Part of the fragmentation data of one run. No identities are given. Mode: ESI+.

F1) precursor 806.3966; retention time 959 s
mz <- c(97.026, 101.021, 102.052, 127.044, 335.112, 347.241, 348.254, 349.249, 367.223, 370.284, 388.274, 389.259, 408.266, 418.296, 431.255, 432.249, 455.269, 592.294)
I <- c(0.29, 0.63, 0.20, 0.20, 0.19, 0.43, 0.24, 0.19, 0.21, 0.16, 1.00, 0.21, 0.28, 0.17, 0.18, 0.25, 0.20, 0.28)

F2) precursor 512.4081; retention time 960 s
mz <- c(98.091, 105.070, 108.050, 110.059, 135.112, 287.192, 350.193, 364.291, 380.157, 380.327, 381.333, 382.334, 384.177, 477.265, 478.323, 479.354, 510.276, 512.408)
I <- c(0.08, 0.02, 0.01, 0.01, 0.01, 0.01, 0.01, 0.02, 0.01, 0.43, 0.10, 0.02, 0.01, 0.01, 0.01, 0.01, 0.02, 1.00)

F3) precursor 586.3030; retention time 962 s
mz <- c(95.050, 102.049, 120.064, 129.065, 131.082, 138.051, 269.207, 309.203, 310.213, 311.209, 349.213, 350.217, 367.226, 368.229, 369.291, 387.326, 568.299, 569.301)
I <- c(0.11, 0.14, 0.34, 0.26, 0.17, 0.24, 0.18, 0.46, 0.17, 0.10, 0.48, 0.20, 1.00, 0.31, 0.14, 0.17, 0.23, 0.17)

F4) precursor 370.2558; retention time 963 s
mz <- c(91.050, 95.084, 97.026, 105.066, 109.092, 118.083, 266.120, 282.198, 308.252, 310.240, 322.273, 323.282, 328.243, 336.290, 350.223, 351.257, 352.278, 368.251)
I <- c(0.18, 0.16, 0.13, 0.46, 0.23, 0.17, 0.14, 0.20, 0.31, 0.17, 0.70, 0.28, 1.00, 0.20, 0.21, 0.17, 0.33, 0.35)

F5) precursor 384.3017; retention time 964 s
mz <- c(91.050, 95.079, 103.053, 105.066, 106.043, 115.051, 116.056, 117.071, 128.060, 129.065, 131.081, 279.232, 347.264, 349.216, 350.256, 366.249, 367.212, 368.234)
I <- c(0.33, 0.35, 0.57, 0.97, 0.23, 0.28, 0.26, 0.71, 0.23, 0.24, 0.23, 0.24, 0.31, 1.00, 0.29, 0.23, 0.39, 0.30)

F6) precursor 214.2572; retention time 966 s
mz <- c(91.050, 95.046, 100.060, 104.060, 107.078, 115.063, 116.057, 117.059, 118.056, 121.993, 127.052, 128.065, 129.070, 141.064, 163.153, 184.162, 212.093)
I <- c(0.81, 0.60, 0.43, 0.35, 0.41, 0.25, 1.00, 0.48, 0.46, 0.08, 0.36, 0.36, 0.35, 0.56, 0.49, 0.43, 0.45)

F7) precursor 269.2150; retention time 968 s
mz <- c(91.051, 93.066, 95.082, 97.097, 99.076, 103.050, 105.068, 107.084, 109.100, 110.101, 119.082, 121.101, 123.112, 125.094, 131.083, 133.098, 135.112, 147.115)
I <- c(0.39, 0.14, 0.61, 0.17, 0.16, 0.09, 0.69, 0.53, 1.00, 0.12, 0.21, 0.23, 0.30, 0.50, 0.12, 0.12, 0.14, 0.31)

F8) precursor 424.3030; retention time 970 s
mz <- c(91.050, 98.092, 103.051, 104.064, 105.067, 107.077, 115.068, 120.076, 121.084, 285.245, 309.181, 311.216, 317.250, 380.329, 381.337, 386.276, 391.301, 422.281)
I <- c(0.07, 0.39, 0.08, 0.07, 0.12, 0.12, 0.07, 0.36, 0.10, 0.06, 0.06, 0.05, 0.06, 1.00, 0.20, 0.11, 0.08, 0.13)

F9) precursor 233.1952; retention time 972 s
mz <- c(91.048, 95.103, 105.067, 107.084, 109.064, 110.110, 115.050, 121.099, 123.133, 129.067, 131.120, 133.090, 145.989)
I <- c(0.11, 0.27, 1.00, 0.16, 0.32, 0.23, 0.16, 0.25, 0.23, 0.46, 0.24, 0.15, 0.05)

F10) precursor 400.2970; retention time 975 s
mz <- c(91.048, 95.077, 97.063, 105.068, 120.072, 129.066, 132.098, 320.291, 336.277, 338.291, 348.292, 364.286, 366.298, 367.297, 381.282, 382.304, 383.302, 398.338)
I <- c(0.08, 0.05, 0.07, 0.10, 0.11, 0.07, 0.25, 0.46, 0.05, 0.08, 0.08, 0.08, 1.00, 0.08, 0.06, 0.12, 0.07, 0.12)

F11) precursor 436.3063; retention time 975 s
mz <- c(95.081, 103.051, 104.060, 105.067, 107.072, 109.099, 120.078, 121.083, 166.084, 280.144, 319.227, 354.275, 365.207, 372.285, 385.242, 400.284, 401.285, 402.282)
I <- c(0.05, 0.20, 0.04, 0.11, 0.05, 0.06, 1.00, 0.07, 0.06, 0.15, 0.04, 0.14, 0.04, 0.06, 0.04, 0.52, 0.10, 0.05)

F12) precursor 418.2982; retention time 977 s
mz <- c(91.049, 95.079, 102.052, 105.067, 107.075, 115.053, 117.068, 119.078, 120.065, 129.068, 131.084, 304.198, 349.215, 367.229, 380.278, 381.273, 382.293, 383.294)
I <- c(0.35, 0.21, 0.53, 0.56, 0.19, 0.16, 0.36, 0.14, 1.00, 0.32, 0.19, 0.14, 0.57, 0.46, 0.20, 0.14, 0.70, 0.21)

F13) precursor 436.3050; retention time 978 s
mz <- c(91.050, 103.051, 105.067, 107.048, 107.077, 117.063, 120.078, 121.082, 166.085, 280.143, 308.136, 354.282, 367.225, 372.293, 383.219, 385.235, 400.287, 401.274)
I <- c(0.09, 0.14, 0.08, 0.11, 0.10, 0.06, 1.00, 0.10, 0.08, 0.90, 0.38, 0.19, 0.06, 0.06, 0.08, 0.08, 0.66, 0.13)

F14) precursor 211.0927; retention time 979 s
mz <- c(113.036, 114.041, 115.053, 116.055, 117.054, 139.053, 140.049, 141.055, 142.062, 166.060, 167.061, 168.069, 169.076, 193.076, 211.092)
I <- c(0.03, 0.03, 1.00, 0.12, 0.02, 0.06, 0.32, 0.08, 0.06, 0.03, 0.05, 0.07, 0.13, 0.03, 0.05)

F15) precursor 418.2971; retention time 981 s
mz <- c(91.050, 95.077, 102.051, 103.049, 105.069, 107.082, 117.068, 119.081, 120.066, 129.073, 131.082, 269.149, 302.106, 349.212, 364.284, 367.226, 382.294, 385.238)
I <- c(0.30, 0.16, 0.43, 0.14, 0.64, 0.25, 0.40, 0.22, 0.68, 0.16, 0.32, 0.22, 0.19, 0.49, 0.20, 0.70, 1.00, 0.17)

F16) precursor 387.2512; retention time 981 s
mz <- c(91.050, 95.081, 102.052, 105.067, 107.077, 109.093, 115.062, 117.070, 120.065, 129.071, 306.264, 324.258, 349.207, 352.250, 353.262, 367.219, 370.263, 371.256)
I <- c(0.15, 0.24, 0.53, 0.43, 0.16, 0.20, 0.12, 0.17, 0.47, 0.16, 0.12, 0.26, 0.13, 1.00, 0.36, 0.13, 0.70, 0.15)

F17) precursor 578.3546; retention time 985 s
mz <- c(102.052, 120.064, 338.266, 356.279, 357.280, 358.283, 374.286)
I <- c(0.08, 0.14, 0.04, 1.00, 0.23, 0.02, 0.05)

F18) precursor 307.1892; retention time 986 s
mz <- c(92.048, 97.063, 107.057, 109.031, 109.098, 111.979, 120.062, 121.102, 152.090, 264.187, 273.216, 287.192, 288.103, 291.200, 305.194, 307.187)
I <- c(0.01, 0.01, 0.01, 0.01, 0.01, 0.01, 0.01, 0.01, 0.01, 0.01, 0.01, 0.01, 0.01, 0.01, 0.01, 1.00)

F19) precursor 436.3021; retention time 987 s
mz <- c(103.051, 104.055, 105.068, 107.061, 117.068, 120.078, 121.084, 133.095, 135.114, 347.196, 354.278, 365.214, 372.281, 383.218, 385.240, 400.285, 401.282, 418.293)
I <- c(0.13, 0.06, 0.20, 0.06, 0.05, 1.00, 0.10, 0.05, 0.05, 0.05, 0.15, 0.20, 0.07, 0.09, 0.05, 0.46, 0.09, 0.05)

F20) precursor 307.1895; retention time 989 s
mz <- c(128.057, 307.187)
I <- c(0.01, 1.00)

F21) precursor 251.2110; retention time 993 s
mz <- c(91.053, 93.008, 93.062, 95.082, 98.062, 105.072, 107.081, 109.097, 111.085, 113.123, 116.057, 121.090, 133.098, 135.116, 145.095, 146.104, 147.107, 214.854)
I <- c(0.95, 0.16, 0.34, 0.90, 0.28, 1.00, 0.54, 0.98, 0.34, 0.37, 0.37, 0.58, 0.31, 0.41, 0.23, 0.30, 0.28, 0.28)

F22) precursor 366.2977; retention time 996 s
mz <- c(91.049, 95.080, 103.051, 105.068, 107.074, 110.072, 115.055, 117.067, 118.082, 119.060, 128.058, 129.068, 293.151, 297.152, 322.267, 325.179, 349.214, 350.254)
I <- c(0.64, 0.43, 0.31, 1.00, 0.27, 0.63, 0.30, 0.59, 0.20, 0.18, 0.32, 0.52, 0.22, 0.22, 0.38, 0.20, 0.88, 0.30)

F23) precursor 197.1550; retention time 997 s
mz <- c(90.986, 91.052, 93.065, 95.081, 107.077, 109.093, 111.078, 121.074, 128.034, 128.111, 139.146, 151.135, 180.003)
I <- c(0.10, 0.59, 0.40, 1.00, 0.24, 0.71, 0.10, 0.23, 0.05, 0.04, 0.13, 0.23, 0.26)

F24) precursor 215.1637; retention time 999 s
mz <- c(95.080, 97.071, 98.069, 99.087, 105.084, 106.055, 107.097, 109.104, 110.103, 111.069, 114.088, 123.132, 128.054, 135.110, 136.096, 141.109, 142.081, 152.146)
I <- c(1.00, 0.07, 0.11, 0.13, 0.10, 0.11, 0.17, 0.37, 0.19, 0.07, 0.22, 0.15, 0.10, 0.12, 0.10, 0.07, 0.07, 0.14)

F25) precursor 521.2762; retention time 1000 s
mz <- c(91.053, 103.059, 105.063, 117.072, 129.067, 137.043, 270.069, 288.087, 349.214, 350.211, 356.276, 367.220, 368.225, 404.132, 501.251, 503.271, 504.269, 521.269)
I <- c(0.16, 0.16, 0.50, 0.26, 0.18, 0.35, 0.20, 0.52, 0.39, 0.19, 0.25, 1.00, 0.39, 0.17, 0.31, 0.30, 0.20, 0.32)

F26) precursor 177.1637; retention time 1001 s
mz <- c(91.052, 95.085, 105.958, 109.097, 117.049, 132.090, 147.149)
I <- c(1.00, 0.33, 0.12, 0.41, 0.49, 0.19, 0.22)

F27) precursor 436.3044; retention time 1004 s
mz <- c(103.051, 105.066, 107.060, 119.081, 120.079, 121.083, 166.086, 347.202, 354.279, 365.208, 372.299, 382.276, 383.225, 400.285, 401.284, 418.296)
I <- c(0.14, 0.08, 0.03, 0.02, 1.00, 0.10, 0.06, 0.02, 0.13, 0.02, 0.03, 0.02, 0.03, 0.40, 0.10, 0.02)

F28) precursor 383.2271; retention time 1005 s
mz <- c(91.051, 103.051, 105.069, 115.060, 116.056, 117.070, 119.082, 128.064, 129.069, 266.131, 267.133, 294.124, 320.260, 336.273, 349.203, 364.256, 365.218, 367.222)
I <- c(0.48, 0.57, 1.00, 0.38, 0.30, 0.82, 0.30, 0.20, 0.42, 0.65, 0.28, 0.23, 0.32, 0.25, 0.44, 0.28, 0.35, 0.29)

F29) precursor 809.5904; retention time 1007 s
mz <- c(102.051, 120.064, 121.063, 324.250, 325.257, 342.260, 343.267, 344.266, 360.272, 361.276, 362.275, 414.294, 424.287, 432.299, 451.306)
I <- c(0.08, 0.35, 0.03, 0.04, 0.03, 1.00, 0.41, 0.05, 0.71, 0.38, 0.05, 0.03, 0.02, 0.03, 0.03)

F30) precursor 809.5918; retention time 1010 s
mz <- c(102.052, 120.064, 121.070, 324.251, 342.263, 343.265, 344.265, 360.273, 361.275, 362.279, 432.313)
I <- c(0.14, 0.52, 0.05, 0.04, 1.00, 0.40, 0.05, 0.59, 0.29, 0.04, 0.02)

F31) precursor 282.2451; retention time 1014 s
mz <- c(93.069, 95.082, 101.053, 105.108, 109.025, 109.098, 114.032, 115.052, 122.104, 129.066, 135.114, 140.040, 185.066, 249.064, 250.045, 264.240, 265.207, 267.182)
I <- c(0.32, 0.84, 0.19, 0.44, 0.29, 0.64, 0.22, 0.19, 0.25, 0.28, 0.24, 0.51, 0.39, 0.99, 0.29, 0.28, 1.00, 0.25)

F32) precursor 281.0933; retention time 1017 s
mz <- c(91.050, 94.063, 95.079, 97.067, 105.067, 107.091, 108.863, 109.113, 116.962, 125.020, 125.077, 139.059, 140.045, 141.049, 167.061, 249.074, 265.215, 281.093)
I <- c(0.14, 0.08, 0.09, 0.09, 0.15, 0.11, 0.03, 0.08, 0.04, 0.06, 0.05, 0.09, 0.34, 0.06, 0.29, 0.11, 0.23, 1.00)

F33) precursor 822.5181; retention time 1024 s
mz <- c(105.068, 117.068, 123.044, 129.069, 131.083, 289.143, 290.146, 349.215, 350.218, 367.226, 368.229, 369.231, 385.237, 386.240, 387.241, 420.272, 421.276, 425.227)
I <- c(0.07, 0.15, 0.08, 0.09, 0.19, 0.31, 0.11, 0.32, 0.18, 0.92, 0.56, 0.09, 1.00, 0.64, 0.13, 0.15, 0.10, 0.10)

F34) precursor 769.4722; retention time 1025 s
mz <- c(91.049, 105.068, 107.077, 117.069, 119.084, 129.070, 131.083, 349.215, 350.217, 367.225, 368.227, 385.235, 386.243, 715.437, 733.441, 734.442, 751.456, 752.449)
I <- c(0.05, 0.10, 0.05, 0.12, 0.05, 0.06, 0.09, 0.31, 0.09, 1.00, 0.32, 0.20, 0.08, 0.05, 0.09, 0.06, 0.11, 0.08)

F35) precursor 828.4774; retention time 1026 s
mz <- c(112.073, 280.148, 411.316, 425.229, 426.233, 427.233, 428.242, 429.321)
I <- c(0.02, 0.03, 0.02, 0.75, 1.00, 0.42, 0.06, 0.09)

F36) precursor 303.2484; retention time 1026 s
mz <- c(91.050, 95.082, 97.094, 99.075, 105.069, 107.087, 109.098, 111.114, 113.097, 119.088, 121.100, 123.081, 125.100, 133.100, 135.119, 137.125, 267.194, 268.198)
I <- c(0.06, 0.21, 0.06, 0.04, 0.13, 0.09, 0.11, 0.17, 0.03, 0.07, 0.05, 0.05, 0.04, 0.03, 0.05, 0.03, 1.00, 0.26)

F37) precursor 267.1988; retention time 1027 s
mz <- c(91.049, 93.069, 94.066, 95.082, 97.015, 97.057, 102.884, 105.066, 107.082, 109.098, 115.103, 117.089, 123.022, 123.084, 131.088, 133.107, 138.126, 141.084)
I <- c(0.48, 0.26, 0.27, 0.57, 0.19, 0.24, 0.09, 1.00, 0.56, 0.39, 0.13, 0.37, 0.22, 0.18, 0.41, 0.16, 0.16, 0.24)

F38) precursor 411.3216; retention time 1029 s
mz <- c(98.062, 100.071, 105.066, 112.079, 282.211, 322.254, 339.272, 340.268, 346.292, 350.262, 356.075, 356.295, 357.292, 358.289, 364.279, 370.261, 377.243, 409.375)
I <- c(0.32, 0.35, 0.66, 0.54, 0.29, 0.27, 0.34, 0.34, 0.23, 0.23, 0.49, 1.00, 0.51, 0.22, 0.41, 0.28, 0.32, 0.24)

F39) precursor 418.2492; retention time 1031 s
mz <- c(91.050, 105.069, 107.075, 115.055, 117.069, 119.081, 128.060, 129.069, 131.082, 141.069, 143.085, 307.172, 331.209, 349.214, 364.279, 367.226, 382.297, 385.231)
I <- c(0.53, 0.78, 0.25, 0.34, 1.00, 0.17, 0.32, 0.67, 0.59, 0.28, 0.18, 0.19, 0.16, 0.98, 0.36, 0.91, 0.36, 0.26)

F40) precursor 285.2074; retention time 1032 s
mz <- c(91.051, 93.062, 94.076, 95.081, 97.064, 105.070, 106.069, 107.076, 108.078, 109.097, 113.096, 119.075, 120.083, 121.062, 133.073, 265.224, 267.197, 268.247)
I <- c(0.40, 0.18, 0.14, 0.38, 0.24, 0.28, 0.13, 0.40, 0.17, 0.58, 0.75, 0.17, 0.17, 0.16, 0.18, 0.22, 1.00, 0.16)

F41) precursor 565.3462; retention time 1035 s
mz <- c(102.052, 105.067, 123.048, 130.050, 131.045, 136.075, 293.118, 338.268, 339.260, 349.204, 366.262, 367.261, 384.270, 385.271, 414.293, 530.338, 531.349, 563.355)
I <- c(0.30, 0.05, 0.05, 0.05, 0.05, 0.11, 0.12, 0.31, 0.05, 0.08, 1.00, 0.27, 0.46, 0.11, 0.06, 0.05, 0.07, 0.09)

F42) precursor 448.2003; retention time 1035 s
mz <- c(95.083, 105.071, 120.072, 130.068, 321.258, 332.228, 339.272, 380.136, 392.133, 392.307, 393.156, 410.328, 412.281, 414.300, 415.301, 430.281, 432.306, 448.199)
I <- c(0.03, 0.07, 0.05, 0.03, 0.07, 0.04, 0.20, 0.07, 0.19, 0.03, 0.03, 0.09, 0.03, 1.00, 0.18, 0.04, 0.06, 0.18)

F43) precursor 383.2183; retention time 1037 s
mz <- c(95.084, 103.049, 105.065, 107.080, 111.063, 115.051, 117.071, 128.058, 129.069, 131.078, 143.081, 263.182, 271.138, 336.285, 337.286, 349.210, 364.252, 367.233)
I <- c(0.66, 0.38, 0.88, 0.38, 0.24, 0.63, 1.00, 0.43, 0.77, 0.31, 0.35, 0.24, 0.27, 0.97, 0.43, 0.80, 0.49, 0.46)

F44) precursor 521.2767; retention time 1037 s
mz <- c(91.048, 105.068, 109.100, 117.069, 137.050, 270.076, 288.084, 349.214, 350.217, 367.225, 368.229, 485.257, 486.258, 487.236, 503.266, 504.267, 505.272, 521.274)
I <- c(0.05, 0.24, 0.07, 0.07, 0.15, 0.12, 0.12, 0.18, 0.09, 0.20, 0.06, 0.11, 0.07, 0.06, 1.00, 0.36, 0.08, 0.76)

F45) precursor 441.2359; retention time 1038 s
mz <- c(97.005, 126.090, 180.078, 271.143, 275.201, 337.116, 365.295, 372.174, 383.164, 396.253, 397.189, 405.313, 407.323, 423.289, 424.323, 425.335, 439.223, 439.408)
I <- c(0.16, 0.29, 0.18, 0.16, 0.19, 0.17, 0.16, 0.17, 0.16, 0.28, 0.27, 0.35, 0.72, 0.17, 0.25, 1.00, 0.42, 0.36)

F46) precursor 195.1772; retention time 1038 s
mz <- c(83.984, 94.061, 95.081, 96.089, 108.089, 109.097, 125.071, 193.086)
I <- c(0.38, 0.49, 1.00, 0.36, 0.35, 0.63, 0.22, 0.30)

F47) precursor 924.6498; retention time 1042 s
mz <- c(324.287, 325.293, 352.290, 353.279, 354.279, 414.293, 415.305, 422.295, 425.225, 439.325, 450.315, 452.335, 457.322, 458.324, 460.292, 475.337, 476.336, 477.342)
I <- c(0.11, 0.22, 0.17, 0.22, 0.17, 0.16, 0.14, 0.09, 0.08, 0.11, 0.10, 0.08, 0.11, 0.09, 0.17, 0.57, 1.00, 0.42)

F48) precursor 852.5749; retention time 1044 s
mz <- c(339.264, 349.210, 367.230, 368.229, 386.256, 388.305, 402.288, 404.295, 406.255, 414.296, 415.302, 416.294, 432.309, 433.312, 450.321, 451.322, 452.316, 453.307)
I <- c(0.13, 0.10, 0.26, 0.21, 0.15, 0.11, 0.13, 0.10, 0.17, 0.77, 0.78, 0.26, 0.55, 0.36, 0.85, 1.00, 0.26, 0.10)

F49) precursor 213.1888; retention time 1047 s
mz <- c(77.031, 91.050, 93.063, 95.083, 97.092, 99.059, 107.094, 108.089, 109.107, 111.112, 115.050, 116.046, 121.105, 125.090, 135.115, 138.096, 141.154, 177.156)
I <- c(0.16, 0.42, 0.29, 1.00, 0.62, 0.16, 0.26, 0.41, 0.32, 0.37, 0.60, 0.16, 0.37, 0.39, 0.39, 0.25, 0.21, 0.21)

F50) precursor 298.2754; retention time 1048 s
mz <- c(95.081, 96.076, 97.095, 103.054, 105.082, 106.066, 107.087, 116.063, 121.103, 128.054, 133.105, 143.088, 245.221, 258.165, 269.133, 280.272, 281.258, 282.250)
I <- c(0.48, 0.14, 0.10, 0.13, 0.14, 0.19, 0.17, 0.15, 0.21, 0.13, 0.15, 0.20, 0.13, 0.16, 0.13, 1.00, 0.58, 0.21)

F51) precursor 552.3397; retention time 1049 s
mz <- c(95.084, 97.025, 101.021, 105.070, 107.081, 109.025, 109.087, 119.033, 123.109, 127.039, 145.049, 255.232, 263.076, 352.246, 367.227, 385.226, 481.280, 550.319)
I <- c(0.06, 0.15, 1.00, 0.06, 0.07, 0.15, 0.05, 0.27, 0.05, 0.25, 0.07, 0.10, 0.34, 0.09, 0.10, 0.05, 0.05, 0.05)

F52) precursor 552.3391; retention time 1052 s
mz <- c(97.028, 99.036, 101.021, 107.053, 109.025, 119.034, 121.087, 127.038, 163.053, 255.226, 256.230, 263.077, 365.205, 367.221, 499.288, 533.251, 535.289, 550.302)
I <- c(0.19, 0.07, 1.00, 0.06, 0.27, 0.21, 0.07, 0.23, 0.05, 0.15, 0.04, 0.40, 0.05, 0.15, 0.08, 0.05, 0.06, 0.05)

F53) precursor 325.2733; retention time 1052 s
mz <- c(95.082, 97.067, 104.058, 105.071, 107.082, 119.089, 121.101, 133.101, 274.067, 280.135, 280.991, 281.188, 307.260, 308.265, 309.229, 316.162, 323.215, 325.273)
I <- c(0.23, 0.08, 0.05, 0.14, 0.09, 0.09, 0.07, 0.05, 0.05, 0.06, 0.06, 0.09, 0.06, 0.08, 0.07, 0.07, 0.18, 1.00)

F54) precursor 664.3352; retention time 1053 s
mz <- c(91.048, 95.049, 103.051, 105.069, 117.065, 119.049, 131.078, 265.194, 297.152, 307.182, 331.206, 349.213, 353.254, 367.227, 368.230, 369.230, 383.279, 385.238)
I <- c(0.05, 0.04, 0.09, 0.03, 0.03, 0.07, 0.04, 0.03, 0.07, 0.06, 0.03, 0.12, 0.02, 1.00, 0.30, 0.05, 0.03, 0.03)

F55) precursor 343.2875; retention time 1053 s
mz <- c(93.061, 95.080, 97.070, 103.054, 105.067, 106.050, 107.096, 109.100, 110.147, 114.089, 120.060, 123.110, 288.171, 298.072, 324.252, 325.271, 326.274, 341.274)
I <- c(0.14, 0.20, 0.07, 0.12, 0.22, 0.11, 0.10, 0.26, 0.07, 0.06, 0.16, 0.09, 0.08, 0.06, 0.17, 1.00, 0.52, 0.25)

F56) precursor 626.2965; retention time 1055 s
mz <- c(91.049, 105.062, 109.059, 136.059, 309.242, 323.220, 349.206, 350.217, 368.214, 391.173, 405.218, 407.216, 408.220, 409.230, 506.227, 591.314, 624.280, 626.296)
I <- c(0.04, 0.07, 0.03, 0.03, 0.04, 0.06, 0.03, 0.05, 0.05, 0.03, 0.06, 0.82, 0.21, 0.03, 0.03, 0.04, 0.05, 1.00)

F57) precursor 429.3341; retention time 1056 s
mz <- c(95.077, 107.084, 112.077, 115.050, 116.062, 120.067, 324.248, 351.299, 378.292, 392.227, 393.317, 394.307, 395.290, 410.303, 411.316, 412.320, 414.307, 427.248)
I <- c(0.06, 0.09, 0.52, 0.08, 0.07, 0.06, 0.13, 0.27, 0.22, 0.10, 0.58, 0.27, 0.23, 0.09, 1.00, 0.33, 0.09, 0.32)

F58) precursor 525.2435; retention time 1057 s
mz <- c(405.190, 407.217, 408.222, 409.226, 493.372, 522.284, 523.294, 525.249)
I <- c(0.03, 1.00, 0.27, 0.05, 0.06, 0.04, 0.03, 0.10)

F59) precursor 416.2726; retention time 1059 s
mz <- c(91.055, 102.051, 103.052, 104.070, 105.076, 107.074, 120.078, 121.094, 334.301, 352.299, 364.284, 365.210, 370.271, 371.274, 379.266, 380.304, 398.289, 414.305)
I <- c(0.15, 0.13, 0.12, 0.12, 0.13, 0.16, 1.00, 0.12, 0.17, 0.22, 0.31, 0.51, 0.54, 0.15, 0.11, 0.56, 0.12, 0.18)

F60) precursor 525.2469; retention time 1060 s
mz <- c(407.216, 408.224, 409.228, 525.244)
I <- c(1.00, 0.22, 0.04, 0.12)

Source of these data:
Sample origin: Bacillus velezensis
Instrument: micrOTOF-Q II
Material: bacterial culture extract
Medium: A1 liquid medium
Method: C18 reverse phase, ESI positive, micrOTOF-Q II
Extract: ethyl acetate
Insecticidal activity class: C
Data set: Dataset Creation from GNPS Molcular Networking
